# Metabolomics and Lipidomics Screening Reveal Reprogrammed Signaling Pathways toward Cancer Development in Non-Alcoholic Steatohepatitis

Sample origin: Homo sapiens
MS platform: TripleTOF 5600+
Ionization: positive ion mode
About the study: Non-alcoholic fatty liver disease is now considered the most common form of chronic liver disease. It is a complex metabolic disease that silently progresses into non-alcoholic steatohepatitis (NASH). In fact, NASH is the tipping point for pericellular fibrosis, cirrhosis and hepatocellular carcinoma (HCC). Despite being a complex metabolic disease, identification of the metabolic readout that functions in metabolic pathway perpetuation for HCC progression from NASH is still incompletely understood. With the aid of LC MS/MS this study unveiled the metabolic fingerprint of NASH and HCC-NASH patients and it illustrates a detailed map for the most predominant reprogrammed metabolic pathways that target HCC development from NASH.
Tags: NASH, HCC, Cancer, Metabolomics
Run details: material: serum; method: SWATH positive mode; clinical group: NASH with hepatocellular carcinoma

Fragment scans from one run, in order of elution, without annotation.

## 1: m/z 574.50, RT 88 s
216.9218	100
256.8192	73
191.0387	55
206.8919	49
254.8220	45
198.8604	43
196.8632	43
226.9507	42
218.9194	39
258.8152	33

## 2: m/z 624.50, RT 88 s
203.0532	100
216.9233	82
256.8210	62
254.8249	45
191.0412	44
226.9525	41
206.8941	33
258.8184	31
218.9198	28
430.6944	27

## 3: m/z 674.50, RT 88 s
203.0527	100
216.9225	60
256.8205	39
226.9506	34
191.0407	32
383.1149	28
218.9199	26
254.8222	26
488.6539	26
402.8244	23

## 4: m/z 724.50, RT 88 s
203.0529	100
216.9244	49
383.1160	35
226.9527	29
191.0408	23
392.7968	20
218.9204	19
400.8289	19
402.8275	17
256.8229	16

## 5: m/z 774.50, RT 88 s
203.0526	100
383.1165	42
216.9225	21
606.5670	14
430.6947	14
219.0262	13
432.6923	12
226.9514	11
490.6535	11
392.7946	11

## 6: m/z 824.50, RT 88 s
203.0533	100
383.1172	36
216.9244	26
810.5188	18
226.9527	18
782.4473	16
818.5564	16
664.5286	15
191.0406	15
219.0272	15

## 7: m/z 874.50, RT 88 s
203.0544	100
383.1190	47
216.9256	20
860.6595	19
226.9545	18
782.4432	17
694.6147	14
219.0286	14
810.5380	14
191.0420	14

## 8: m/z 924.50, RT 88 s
203.0536	100
383.1189	55
216.9249	19
904.5508	17
782.4467	17
806.4825	16
784.4391	16
810.5186	15
902.5472	15
812.5228	15

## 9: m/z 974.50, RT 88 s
203.0520	100
383.1158	71
782.4429	28
780.4362	28
784.4388	22
800.4362	21
786.4344	20
216.9221	19
226.9489	18
956.5158	18

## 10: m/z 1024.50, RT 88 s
203.0527	100
383.1156	75
782.4343	24
219.0257	19
780.4443	16
1008.4604	16
1014.4991	16
784.4222	15
216.9226	15
786.4301	14

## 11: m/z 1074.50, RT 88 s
203.0536	100
383.1165	76
1066.4240	33
780.4488	30
782.4359	30
1064.4108	29
1062.4238	29
1072.4604	28
1054.4022	27
798.4606	24

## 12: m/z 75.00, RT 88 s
59.0595	100
61.0388	43
58.0649	21
60.0624	16
70.0644	6
69.0339	4
58.8803	3
